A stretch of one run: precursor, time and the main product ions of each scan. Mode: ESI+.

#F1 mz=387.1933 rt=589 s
121.1029 16
126.1371 18
151.0369 14
216.9244 23
220.9534 18
273.1395 19
313.0769 15
330.1579 18
341.1842 18
344.2213 24
378.6963 18
385.1676 21
385.2540 100
385.2926 38

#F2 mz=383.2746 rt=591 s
87.0428 17
88.0433 6
90.9768 8
97.1012 9
124.1184 6
131.0541 6
163.1062 7
168.0721 6
171.1361 6
203.1275 7
321.1670 14
338.3412 26
381.3287 6
383.2754 100

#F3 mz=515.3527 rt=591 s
107.9615 4
163.1084 4
165.0934 4
173.1549 4
256.2601 5
303.8607 4
469.3035 4
503.7725 5
512.3835 4
512.8723 3
513.3687 7
513.4144 3
513.5112 9
515.3542 100

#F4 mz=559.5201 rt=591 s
87.0448 30
124.0875 21
135.1190 17
203.1300 18
225.0419 17
268.9810 18
366.1620 23
377.2569 23
388.1228 18
391.9893 20
515.3320 23
557.1459 18
557.3676 20
559.5180 100

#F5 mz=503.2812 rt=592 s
98.9839 3
140.0776 3
259.0583 3
307.2028 5
335.1949 3
337.2681 4
360.9258 3
399.2340 3
446.3084 4
457.2685 9
501.2919 4
501.3296 10
501.3825 5
503.2848 100

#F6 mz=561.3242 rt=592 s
99.0819 5
140.0680 5
282.2744 5
285.1508 4
292.2278 5
310.3140 16
327.3374 5
363.2140 4
474.2989 6
515.3151 5
517.3323 5
559.3803 100
559.5144 22
561.3242 97

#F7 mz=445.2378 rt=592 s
80.9500 8
107.9614 24
161.1264 8
184.8875 8
237.1090 9
253.0999 9
275.0587 9
296.2623 9
357.1900 11
361.0165 16
399.1622 10
399.2372 24
442.2969 10
443.3303 100

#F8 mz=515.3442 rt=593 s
78.8767 46
80.0482 46
181.9585 38
185.9453 41
190.8918 42
346.9900 42
360.2124 39
379.0795 35
466.3263 39
468.3523 56
469.3162 100
474.1418 45
513.3234 48
513.3625 72

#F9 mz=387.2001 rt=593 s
80.9465 3
125.0189 3
247.1393 4
269.3113 4
283.1549 3
330.3474 5
341.1953 9
368.3892 5
381.1097 3
383.3229 4
385.2575 14
385.2914 6
387.1981 100

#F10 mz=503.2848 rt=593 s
97.1012 4
160.1169 5
168.0794 5
203.8773 5
231.1555 5
399.2374 5
400.2306 5
434.8836 5
448.0504 5
457.2878 13
458.2424 4
458.2819 5
501.3242 13
503.2794 100

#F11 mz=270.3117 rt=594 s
83.0837 92
184.8859 69
254.2500 100

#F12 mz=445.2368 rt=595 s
107.9664 10
150.0537 4
184.8844 3
251.1588 4
277.0855 3
301.1584 4
341.2005 4
377.0690 5
399.2358 13
400.2488 5
443.2090 3
443.2938 28
443.3370 27
445.2423 100

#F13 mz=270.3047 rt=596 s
85.1057 74
99.1153 56
113.1268 64
140.9791 69
160.0803 72
196.1223 72
227.2569 92
248.2470 100
254.2308 49

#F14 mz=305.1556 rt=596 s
80.9499 9
175.0761 6
177.1288 5
244.0257 8
262.9990 7
264.0630 7
264.9626 6
303.1382 7
303.2320 5
305.1593 100

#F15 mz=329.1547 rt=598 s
90.9789 6
98.9861 7
121.0300 6
162.9070 6
163.0054 11
192.8949 6
207.1272 6
240.9778 6
264.8942 3
281.9053 4
283.1555 11
316.8039 7
326.2477 7
329.1546 100

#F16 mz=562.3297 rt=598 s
282.2860 10
299.3111 11
309.3210 10
310.3123 46
311.3153 17
328.3459 8
347.9058 9
515.3201 16
559.3821 100
559.5142 60
559.8639 10
560.3862 35
560.5219 20
562.3268 45

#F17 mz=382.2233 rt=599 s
87.0406 74
90.9743 56
91.0548 74
114.0935 77
123.0427 56
147.0080 97
197.0815 44
261.0531 100
303.3005 69
321.2071 56
321.3301 54
340.3456 56
376.8366 69
377.0909 56

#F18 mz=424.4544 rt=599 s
90.9740 3
98.1050 4
119.0087 4
128.0765 5
133.0863 4
189.0522 4
195.1214 10
200.2025 3
256.2710 5
311.2974 4
379.3052 5
422.2348 11
422.3836 5
424.4489 100

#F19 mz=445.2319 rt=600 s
107.9658 13
176.0412 14
178.0259 13
184.8921 17
226.9420 12
232.1094 12
237.1602 15
341.1981 33
399.1775 16
399.2426 53
417.3688 12
443.2039 16
443.3014 58
443.3336 100

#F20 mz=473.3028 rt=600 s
80.9486 2
98.9827 5
168.0376 5
261.1803 3
284.8166 3
302.9767 3
304.9881 3
355.2189 2
369.9768 3
426.9719 3
429.0385 3
457.2388 4
471.2692 2
471.3282 100

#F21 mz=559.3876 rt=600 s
89.0582 6
140.0484 7
161.0856 6
201.1065 5
203.1205 6
353.2350 6
377.1946 5
415.2316 5
457.2573 7
457.2845 7
556.3691 6
556.4459 7
557.0148 5
559.3837 100

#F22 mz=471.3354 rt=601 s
188.0426 4
208.1281 5
227.8145 4
262.0485 4
299.2936 5
381.7947 4
396.1990 5
419.0154 6
424.3575 6
447.8993 6
452.3581 5
468.2524 6
468.8020 5
471.3313 100

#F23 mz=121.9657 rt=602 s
121.0883 4
121.9665 100
122.0569 4
122.0982 10

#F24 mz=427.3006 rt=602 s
89.0607 3
90.9749 2
271.8206 2
277.0649 3
379.0222 6
425.1766 4
425.2835 5
425.4680 2
427.3044 100

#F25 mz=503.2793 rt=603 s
260.1310 5
313.2664 5
324.9805 4
339.0969 5
399.2459 9
439.2731 4
456.9769 4
457.2808 10
459.3086 7
501.2682 7
501.3394 18
501.3777 20
501.5237 5
503.2820 100

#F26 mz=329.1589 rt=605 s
149.1360 8
151.1488 7
195.0645 6
207.1187 7
263.8833 6
282.2872 8
283.1444 7
284.1532 5
286.9773 8
329.1605 100

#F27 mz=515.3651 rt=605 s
90.9777 48
202.1431 47
219.2100 45
256.2624 100
257.2686 92
274.1777 40
274.2778 50
347.1767 40
411.2953 48
512.4744 44
512.5312 39
512.9932 45
513.5078 42
513.5414 63

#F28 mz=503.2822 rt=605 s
138.0970 4
141.0899 5
197.0452 3
251.8712 4
261.0834 4
291.8685 3
362.2090 3
391.1967 3
457.2807 14
475.2859 3
501.1929 4
501.3381 9
501.3885 10
503.2844 100

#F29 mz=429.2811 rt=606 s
90.9675 6
129.9332 4
149.0590 5
231.1752 5
258.8980 4
311.2973 5
329.7876 6
336.3314 8
371.1621 5
426.9540 5
427.1957 11
427.2443 11
427.3047 100
429.2859 68

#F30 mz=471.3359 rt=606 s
80.9484 94
107.9661 88
171.1373 76
283.1802 88
285.8121 76
363.1878 100
427.2664 62
468.4850 85
468.5345 62
468.9807 62
469.1473 62
469.2390 65
469.3002 91
469.3388 76

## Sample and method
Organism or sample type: Homo sapiens
Mass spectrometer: maXis
Study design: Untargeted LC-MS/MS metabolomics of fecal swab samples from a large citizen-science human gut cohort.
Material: feces
Clinical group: healthy
Extract: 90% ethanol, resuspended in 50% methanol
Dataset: AmericanGut3K dataset
